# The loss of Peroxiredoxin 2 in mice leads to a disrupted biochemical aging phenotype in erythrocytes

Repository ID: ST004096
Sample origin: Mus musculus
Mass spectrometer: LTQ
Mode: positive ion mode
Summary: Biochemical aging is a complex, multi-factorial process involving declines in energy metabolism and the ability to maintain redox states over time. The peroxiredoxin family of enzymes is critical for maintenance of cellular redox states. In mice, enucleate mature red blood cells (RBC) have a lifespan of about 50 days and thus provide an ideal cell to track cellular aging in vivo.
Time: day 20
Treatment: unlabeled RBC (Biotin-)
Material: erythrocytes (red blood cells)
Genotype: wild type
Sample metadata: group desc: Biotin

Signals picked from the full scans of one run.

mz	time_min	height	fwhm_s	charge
588.7	0.64	3.6e4	3	-
606.5	0.64	3.1e4	2	1
530.0	0.64	3.1e4	3	-
672.6	0.64	2.9e4	3	-
532.7	0.64	2.9e4	5	-
815.5	0.64	2.9e4	2	-
639.7	0.64	2.9e4	2	-
859.6	0.64	2.8e4	3	1
612.6	0.64	2.7e4	3	-
526.6	0.64	2.7e4	3	-
605.5	0.64	2.7e4	2	-
362.8	0.64	2.6e4	5	1
720.4	0.64	2.6e4	2	-
610.5	0.64	2.5e4	2	1
658.0	0.64	2.5e4	3	1
628.6	0.64	2.5e4	1	-
538.6	0.64	2.4e4	2	-
702.4	0.64	2.4e4	2	-
640.7	0.64	2.4e4	2	1
604.5	0.64	2.4e4	3	-
570.6	0.64	2.2e4	2	-
652.7	0.64	2.2e4	2	-
808.3	0.64	2.1e4	3	1
571.5	0.64	2.1e4	3	-
757.6	0.64	2.1e4	3	-
854.5	0.64	2.0e4	2	-
758.7	0.64	2.0e4	2	1
590.7	0.64	2.0e4	3	-
557.5	0.64	2.0e4	2	-
704.6	0.64	1.9e4	2	-
842.4	0.64	1.9e4	1	1
448.8	0.64	1.6e4	2	-
486.7	0.64	1.5e4	2	-
709.4	0.64	1.5e4	2	-
544.7	0.64	1.5e4	3	-
376.7	0.64	1.5e4	2	-
346.9	0.64	1.4e4	2	-
760.6	0.64	1.4e4	2	-
754.5	0.64	1.3e4	3	-
893.6	0.64	1.3e4	2	-
500.0	0.64	1.3e4	2	-
688.4	0.64	1.2e4	3	-
773.7	0.64	1.1e4	2	-
534.8	0.64	1.0e4	3	-
744.2	0.64	1.0e4	2	-
433.2	0.65	6.4e4	3	1
253.0	0.65	5.4e4	2	-
252.2	0.65	5.2e4	2	-
246.2	0.65	5.0e4	2	-
197.1	0.65	4.9e4	3	-
680.4	0.65	4.0e4	3	-
213.1	0.65	3.9e4	1	-
719.8	0.65	3.6e4	3	-
600.7	0.65	3.6e4	3	-
622.6	0.65	3.3e4	2	1
304.0	0.65	3.0e4	2	-
281.0	0.65	2.7e4	2	-
584.7	0.65	2.6e4	2	-
317.0	0.65	2.4e4	2	-
713.1	0.65	2.4e4	2	-
651.8	0.65	2.2e4	1	-
531.7	0.65	2.2e4	3	-
788.1	0.65	2.2e4	3	-
332.9	0.65	2.2e4	1	-
301.1	0.65	2.2e4	1	-
568.6	0.65	2.1e4	1	-
764.5	0.65	2.0e4	3	-
550.5	0.65	1.8e4	1	-
536.7	0.65	1.8e4	2	-
692.8	0.65	1.8e4	2	-
620.6	0.65	1.7e4	2	-
439.7	0.65	1.7e4	1	-
743.8	0.65	1.5e4	2	-
520.8	0.65	1.5e4	3	-
272.0	0.65	1.5e4	2	-
642.8	0.65	1.3e4	3	-
541.2	0.65	1.2e4	3	-
502.5	0.65	1.1e4	3	-
297.0	0.65	1.1e4	3	-
827.5	0.65	1.0e4	4	-
574.8	0.65	1.0e4	2	-
143.1	0.66	6.9e4	2	-
128.1	0.66	6.4e4	1	-
166.1	0.66	4.9e4	2	-
144.1	0.66	4.0e4	1	-
113.1	0.66	3.1e4	2	-
161.1	0.66	2.8e4	2	-
233.0	0.66	2.6e4	2	-
516.8	0.66	2.6e4	2	-
178.1	0.66	2.4e4	2	-
238.2	0.66	2.4e4	3	-
249.0	0.66	2.1e4	1	-
305.1	0.66	2.0e4	3	-
222.1	0.66	1.9e4	2	-
378.2	0.66	1.9e4	3	-
306.1	0.66	1.8e4	3	-
300.1	0.66	1.7e4	2	-
483.9	0.66	1.6e4	3	1
257.0	0.66	1.5e4	2	-
364.8	0.66	1.4e4	2	-
453.9	0.66	1.3e4	1	-
459.9	0.66	1.2e4	2	-
121.1	0.66	5.7e4	2	-
172.1	0.66	5.2e4	5	-
130.3	0.66	4.4e4	6	-
129.1	0.66	4.2e4	2	-
115.1	0.66	4.2e4	2	-
321.0	0.66	3.6e4	3	-
155.1	0.66	3.6e4	10	-
299.0	0.66	3.1e4	1	-
283.1	0.66	2.8e4	2	-
140.1	0.66	1.7e4	3	-
142.1	0.66	1.7e4	2	-
138.2	0.66	1.3e4	2	-
262.0	0.66	1.3e4	8	-
99.2	0.67	7.1e4	5	-
131.0	0.67	6.7e4	6	-
225.1	0.67	3.5e4	4	-
307.9	0.67	3.5e4	2	-
216.1	0.67	3.3e4	3	-
309.2	0.67	2.5e4	3	-
224.1	0.67	2.1e4	4	-
263.0	0.67	1.6e4	3	-
117.1	0.68	6.7e4	7	-
313.0	0.68	4.0e4	2	-
383.9	0.68	3.8e4	2	-
228.1	0.68	3.5e4	4	-
307.0	0.68	3.1e4	3	-
372.0	0.68	3.0e4	29	-
276.4	0.68	2.3e4	2	-
273.1	0.68	2.2e4	4	-
160.2	0.68	2.0e4	3	-
219.2	0.68	7.0e4	2	-
268.1	0.68	5.8e4	3	-
412.4	0.68	3.0e4	4	-
284.3	0.68	2.9e4	4	-
334.8	0.68	2.1e4	2	-
355.2	0.69	6.1e4	2	-
447.8	0.69	4.3e4	3	-
471.8	0.69	4.2e4	3	-
251.1	0.69	2.1e4	8	-
360.0	0.69	1.5e4	4	1
332.1	0.69	1.4e4	2	-
373.1	0.69	5.0e4	3	-
248.1	0.69	4.4e4	2	-
350.0	0.69	2.4e4	3	-
200.2	0.69	1.9e4	7	-
336.9	0.69	1.5e4	4	-
391.9	0.69	1.4e4	4	-
234.0	0.69	1.3e4	3	-
212.2	0.69	1.3e4	6	-
367.8	0.69	1.1e4	2	-
411.3	0.69	1.1e4	4	-
270.2	0.69	1.0e4	3	-
302.9	0.69	1.0e4	3	-
101.1	0.70	2.5e4	11	-
391.0	0.70	2.4e4	25	-
370.4	0.70	2.2e4	3	-
218.2	0.70	1.5e4	4	-
204.2	0.71	7.9e4	4	-
182.2	0.71	3.9e4	5	-
145.1	0.71	2.9e4	11	-
346.0	0.71	2.7e4	2	-
325.3	0.71	1.6e4	13	-
300.0	0.71	1.1e4	3	-
159.1	0.72	4.9e4	3	-
345.5	0.72	1.0e4	3	-
138.1	0.73	6.5e4	2	-
455.0	0.73	3.5e4	3	1
453.8	0.73	1.4e4	3	-
272.1	0.74	3.5e4	3	-
394.4	0.75	4.7e4	8	-
379.3	0.75	1.8e4	4	1
260.4	0.75	1.4e4	2	-
310.1	0.76	4.5e4	5	1
255.2	0.76	1.5e4	11	-
510.0	0.76	1.5e4	2	1
244.1	0.77	4.3e4	2	-
369.3	0.78	4.5e4	9	-
344.9	0.78	2.9e4	2	-
263.1	0.78	1.6e4	2	-
144.1	0.79	4.9e4	2	-
268.1	0.79	4.4e4	3	-
252.1	0.79	3.3e4	3	-
184.1	0.80	3.7e4	3	-
686.1	0.80	1.8e4	2	1
274.2	0.80	1.0e4	4	-
370.9	0.81	5.6e4	29	-
296.1	0.81	1.1e4	5	-
246.1	0.82	6.4e4	6	1
430.9	0.83	3.6e4	3	-
346.1	0.83	2.1e4	4	1
335.0	0.84	4.1e4	2	-
175.1	0.84	3.2e4	4	-
269.1	0.85	3.6e4	2	-
308.9	0.85	2.8e4	3	-
292.0	0.85	2.5e4	3	-
314.1	0.85	1.4e4	4	-
293.1	0.85	1.2e4	6	-
315.1	0.85	1.0e4	9	-
